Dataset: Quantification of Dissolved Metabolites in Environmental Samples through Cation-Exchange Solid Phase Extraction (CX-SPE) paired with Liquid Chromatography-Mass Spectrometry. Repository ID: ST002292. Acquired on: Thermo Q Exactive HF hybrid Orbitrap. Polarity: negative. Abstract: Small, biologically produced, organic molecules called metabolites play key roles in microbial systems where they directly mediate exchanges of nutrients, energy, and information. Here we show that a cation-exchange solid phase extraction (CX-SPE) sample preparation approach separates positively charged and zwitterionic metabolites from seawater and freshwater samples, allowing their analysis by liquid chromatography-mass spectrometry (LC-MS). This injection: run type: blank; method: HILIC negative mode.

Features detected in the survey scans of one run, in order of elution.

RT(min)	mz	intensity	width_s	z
15.92	227.097	5.0e4	16	-
15.92	172.051	4.7e4	37	-
15.95	141.000	1.5e5	69	-
15.97	114.935	1.0e5	7	-
15.97	61.027	6.1e4	17	-
15.97	426.861	4.3e4	40	-
16.02	116.982	5.7e4	30	-
16.04	137.940	2.6e5	84	-
16.04	61.036	5.7e4	124	-
16.04	61.005	4.9e4	7	-
16.05	69.008	1.3e5	11	-
16.05	207.088	4.2e4	10	-
16.05	112.051	4.1e4	20	-
16.07	61.996	2.6e5	11	-
16.08	174.067	9.1e4	9	-
16.08	160.062	7.6e4	14	-
16.08	79.029	6.8e4	19	-
16.08	110.071	4.2e4	13	-
16.17	125.899	5.9e4	18	-
16.17	239.141	4.9e4	19	-
16.18	157.011	4.4e4	10	-
16.20	194.940	4.1e4	47	-
16.22	117.928	2.5e5	28	-
16.22	273.884	4.5e4	8	-
16.22	436.836	4.3e4	15	-
16.23	195.906	1.9e5	26	-
16.25	272.884	1.7e5	21	-
16.25	61.116	1.6e5	10	-
16.25	161.009	1.4e5	14	-
16.25	136.891	8.0e4	27	-
16.25	192.911	7.9e4	18	-
16.25	118.926	6.3e4	19	-
16.25	227.098	5.4e4	21	-
16.25	139.975	4.6e4	37	-
16.26	212.016	5.8e4	9	-
16.30	134.894	2.4e5	25	-
16.30	99.925	1.2e5	36	-
16.30	139.937	4.0e4	94	-
16.31	114.933	1.3e5	19	-
16.31	61.027	6.3e4	24	-
16.31	78.958	5.0e4	8	-
16.31	135.894	5.0e4	15	-
16.31	196.903	4.8e4	21	-
16.33	96.976	3.4e5	20	-
16.33	61.998	6.3e4	6	-
16.35	122.035	2.5e5	4	-
16.45	180.926	4.8e4	80	-
16.49	212.132	7.4e4	66	-
16.51	66.009	3.3e5	14	-
16.51	95.024	3.1e5	15	-
16.51	136.942	1.4e5	55	-
16.51	114.019	1.3e5	58	-
16.51	76.987	1.1e5	6	-
16.51	158.046	1.0e5	17	-
16.51	104.024	8.5e4	12	-
16.51	151.062	7.2e4	16	-
16.51	215.094	4.7e4	18	-
16.51	218.068	4.3e4	27	-
16.53	107.043	3.3e5	24	-
16.53	121.040	2.2e5	29	-
16.53	146.035	1.3e5	31	-
16.53	89.013	1.2e5	15	-
16.53	210.079	1.2e5	12	-
16.53	183.067	1.0e5	13	-
16.53	158.072	8.7e4	4	-
16.53	230.105	6.5e4	8	-
16.53	227.105	5.9e4	10	-
16.53	226.074	5.9e4	8	-
16.53	147.056	5.7e4	13	-
16.53	176.082	5.6e4	25	-
16.53	172.070	5.6e4	10	-
16.53	117.020	5.4e4	18	-
16.53	185.046	5.3e4	20	-
16.53	229.084	5.3e4	24	-
16.53	143.035	5.2e4	17	-
16.53	267.101	5.0e4	9	-
16.53	241.085	4.9e4	26	-
16.53	61.017	4.7e4	6	-
16.53	217.073	4.6e4	23	-
16.53	242.105	4.5e4	16	-
16.53	158.055	4.4e4	24	-
16.53	218.105	4.4e4	15	-
16.53	257.116	4.2e4	16	-
16.53	190.062	4.1e4	55	-
16.54	243.100	5.3e4	20	-
16.54	181.976	4.5e4	14	-
16.54	96.987	4.0e4	70	-
16.56	61.996	2.7e5	14	-
16.56	114.935	1.0e5	109	-
16.58	96.976	3.2e5	6	-
16.58	61.004	6.8e4	25	-
16.58	227.094	5.6e4	49	-
16.59	110.939	9.2e4	34	-
16.59	159.030	7.4e4	20	-
16.59	212.018	6.7e4	27	-
16.59	230.069	4.4e4	10	-
16.63	224.094	4.5e4	19	-
16.64	61.001	3.1e5	19	-
16.66	61.017	1.1e5	23	-
16.66	240.089	4.1e4	7	-
16.68	101.023	1.0e5	101	-
16.71	131.043	4.6e4	40	-
16.74	212.134	6.0e4	19	-
16.74	208.934	4.2e4	22	-
16.76	227.098	4.4e4	13	-
16.77	61.116	1.3e5	11	-
16.79	61.027	7.4e4	39	-
16.82	191.019	1.5e5	261	-
16.82	131.993	1.1e5	14	-
16.82	183.988	9.2e4	16	-
16.82	320.896	8.5e4	62	-
16.84	298.914	6.0e4	84	-
16.84	215.094	4.5e4	21	-
16.84	207.088	4.0e4	32	-
16.86	61.996	2.8e5	12	-
16.91	258.922	8.0e4	79	-
16.92	61.116	1.2e5	5	-
16.99	115.003	8.1e4	17	-
17.00	158.993	2.2e5	11	-
17.00	61.116	1.8e5	6	-
17.02	61.027	6.1e4	29	-
17.02	96.044	4.7e4	14	-
17.07	198.954	1.1e5	138	-
17.14	99.925	1.3e5	25	-
17.15	92.049	1.9e5	386	-
17.15	61.116	1.6e5	25	-
17.15	104.024	1.0e5	9	-
17.15	93.020	5.2e4	7	-
17.15	178.903	4.2e4	17	-
17.17	117.928	2.7e5	14	1
17.17	114.933	1.0e5	16	-
17.17	272.884	1.0e5	16	-
17.17	61.017	8.7e4	14	-
17.17	101.035	6.9e4	34	-
17.17	138.987	4.5e4	67	-
17.18	136.891	8.3e4	13	-
17.18	192.911	6.9e4	16	-
17.18	182.047	6.1e4	7	-
17.18	199.073	5.6e4	47	-
17.18	241.085	5.1e4	25	-
17.18	108.044	4.9e4	22	-
17.18	119.035	4.5e4	11	-
17.18	240.089	4.5e4	58	-
17.20	115.075	1.7e5	436	-
17.20	118.926	7.0e4	17	-
17.20	227.096	5.2e4	29	-
17.22	232.084	4.9e4	17	-
17.22	188.094	4.6e4	33	-
17.23	134.894	2.4e5	17	-
17.23	195.906	1.7e5	15	-
17.23	143.915	6.4e4	30	-
17.25	212.018	7.4e4	52	-
17.25	196.903	4.8e4	13	-
17.25	242.105	4.5e4	30	-
17.27	339.200	4.6e4	13	-
17.28	220.936	5.4e4	58	-
17.32	157.011	6.4e4	66	-
17.32	148.062	5.6e4	31	-
17.35	61.027	7.1e4	23	-
17.35	96.044	4.1e4	43	-
17.38	73.016	4.5e4	45	-
17.40	111.019	1.6e5	107	-
17.40	114.019	1.3e5	48	-
17.40	94.040	5.0e4	23	-
17.41	183.067	1.1e5	15	-
17.41	169.051	7.0e4	11	-
17.41	231.088	4.4e4	6	-
17.41	158.016	4.1e4	91	-
17.41	218.105	4.1e4	26	-
17.43	125.899	5.3e4	15	-
17.45	182.047	4.3e4	11	-
17.45	84.044	4.2e4	119	-
17.48	209.009	1.6e5	12	-
17.55	61.116	1.2e5	6	-
17.55	360.889	6.8e4	86	-
17.63	61.018	4.1e4	12	-
17.68	227.099	5.0e4	30	-
17.69	227.105	5.8e4	11	-
17.71	212.133	5.9e4	36	-
17.73	426.861	4.6e4	64	-
17.74	204.913	7.3e4	248	-
17.77	61.027	6.2e4	21	-
17.79	61.017	1.1e5	21	-
17.79	200.094	1.0e5	19	-
17.79	125.899	5.6e4	24	-
17.79	218.068	4.0e4	21	-
17.81	114.019	1.2e5	18	-
17.81	155.045	4.2e4	45	-
17.91	122.967	3.4e5	179	-
17.91	114.935	7.0e4	12	-
17.91	212.016	5.7e4	19	-
17.94	139.006	7.5e4	99	-
17.96	61.027	6.0e4	10	-
17.97	220.976	1.2e5	13	-
17.97	158.055	4.2e4	22	-
18.05	61.001	1.7e5	8	-
18.05	125.899	5.6e4	35	-
18.09	227.057	8.1e4	5	-
18.10	114.935	7.7e4	9	-
18.12	227.094	4.4e4	23	-
